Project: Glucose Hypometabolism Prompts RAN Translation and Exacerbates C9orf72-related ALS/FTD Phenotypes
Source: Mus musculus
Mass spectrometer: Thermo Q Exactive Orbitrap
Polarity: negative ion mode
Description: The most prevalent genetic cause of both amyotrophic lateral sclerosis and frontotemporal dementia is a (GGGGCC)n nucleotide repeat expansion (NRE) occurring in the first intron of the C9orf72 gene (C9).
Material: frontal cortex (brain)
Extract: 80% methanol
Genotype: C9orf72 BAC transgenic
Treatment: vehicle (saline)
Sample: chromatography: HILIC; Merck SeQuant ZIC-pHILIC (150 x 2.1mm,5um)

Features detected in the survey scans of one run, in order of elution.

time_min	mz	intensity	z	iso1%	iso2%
2.42	162.982	5.8e4	-	-	-
2.42	118.993	2.7e4	-	-	-
2.44	333.207	5.0e4	1	23	-
2.44	229.144	4.0e4	-	-	-
2.44	215.129	3.0e4	-	-	-
2.46	351.218	2.9e5	1	22	-
2.46	217.144	3.9e4	-	-	-
2.46	227.042	3.5e4	-	-	-
2.49	213.150	4.1e4	-	-	-
2.49	125.900	3.0e4	-	-	-
2.51	144.045	5.6e4	-	-	-
2.53	173.118	1.5e5	1	10	-
2.53	321.044	1.4e5	1	14	-
2.53	148.061	5.2e4	-	-	-
2.53	199.134	4.5e4	-	-	-
2.55	118.918	1.3e5	-	-	-
2.57	155.108	2.6e4	-	-	-
2.62	329.190	4.8e4	-	-	-
2.64	201.113	8.0e4	-	-	-
2.64	221.082	3.4e4	-	-	-
2.66	177.092	2.7e4	-	-	-
2.69	203.129	2.3e4	-	-	-
2.71	122.061	2.7e4	-	-	-
2.75	183.004	2.9e4	-	-	-
2.77	239.033	1.8e5	-	-	-
2.77	277.123	7.5e4	-	-	-
2.77	337.039	4.2e4	-	-	-
2.77	131.061	2.7e4	-	-	-
2.80	213.026	7.1e4	-	-	-
2.80	149.001	2.7e4	-	-	-
2.82	143.108	3.2e5	1	8	-
2.84	329.233	8.8e4	1	19	-
2.84	163.076	3.8e4	-	-	-
2.84	119.030	2.8e4	-	-	-
2.84	374.175	2.2e4	-	-	-
2.86	353.233	2.6e5	1	22	-
2.86	185.118	4.9e4	-	-	-
2.86	222.081	4.6e4	-	-	-
2.86	303.138	3.2e4	-	-	-
2.86	168.103	2.9e4	-	-	-
2.88	159.102	1.3e5	1	10	-
2.88	129.092	8.1e4	-	-	-
2.88	127.004	4.7e4	-	-	-
2.88	201.149	4.5e4	-	-	-
2.88	144.992	4.0e4	-	-	-
2.88	512.268	3.9e4	1	28	-
2.88	189.113	3.4e4	-	-	-
2.88	119.039	3.4e4	-	-	-
2.88	229.108	3.1e4	-	-	-
2.88	243.171	3.0e4	-	-	-
2.88	371.244	2.6e4	-	-	-
2.88	211.097	2.2e4	-	-	-
2.88	167.119	2.2e4	-	-	-
2.88	227.129	2.2e4	-	-	-
2.91	369.228	1.3e5	1	20	-
2.91	241.073	9.7e4	1	12	-
2.91	187.097	6.7e4	-	-	-
2.91	213.113	4.8e4	-	-	-
2.91	321.095	4.7e4	-	-	-
2.91	119.038	3.9e4	-	-	-
2.91	183.102	2.8e4	-	-	-
2.91	199.097	2.8e4	-	-	-
2.93	145.087	1.3e5	-	-	-
2.93	114.936	8.4e4	-	-	-
2.93	228.160	3.8e4	-	-	-
2.93	175.097	2.9e4	-	-	-
2.93	188.039	2.8e4	-	-	-
2.97	148.040	3.9e4	-	-	-
3.02	185.028	7.3e4	1	11	13
3.02	360.239	3.1e4	-	-	-
3.04	155.071	5.5e4	-	-	-
3.04	125.900	3.7e4	-	-	-
3.06	207.012	1.0e5	1	13	-
3.08	199.061	5.4e4	-	-	-
3.08	119.030	2.6e4	-	-	-
3.11	299.006	2.2e4	-	-	-
3.11	218.006	2.2e4	-	-	-
3.13	114.990	1.7e5	-	-	-
3.13	356.103	5.8e4	-	-	-
3.15	113.016	2.2e5	-	-	-
3.15	112.953	1.7e5	-	-	-
3.17	211.010	7.3e4	-	-	-
3.17	340.924	4.9e4	-	-	-
3.17	143.991	3.4e4	-	-	-
3.17	183.066	2.6e4	-	-	-
3.19	111.020	2.3e5	-	-	-
3.19	105.019	9.0e4	-	-	-
3.19	258.921	3.5e4	-	-	-
3.19	197.852	2.4e4	-	-	-
3.21	112.977	1.3e5	-	-	-
3.21	112.972	1.2e5	-	-	-
3.21	125.900	3.6e4	-	-	-
3.23	112.979	2.3e5	-	-	-
3.23	119.069	2.4e4	-	-	-
3.25	83.025	3.8e4	-	-	-
3.25	138.031	2.5e4	-	-	-
3.25	234.981	2.4e4	-	-	-
3.28	182.046	2.1e5	1	7	-
3.28	122.022	4.7e4	-	-	-
3.28	101.002	4.4e4	-	-	-
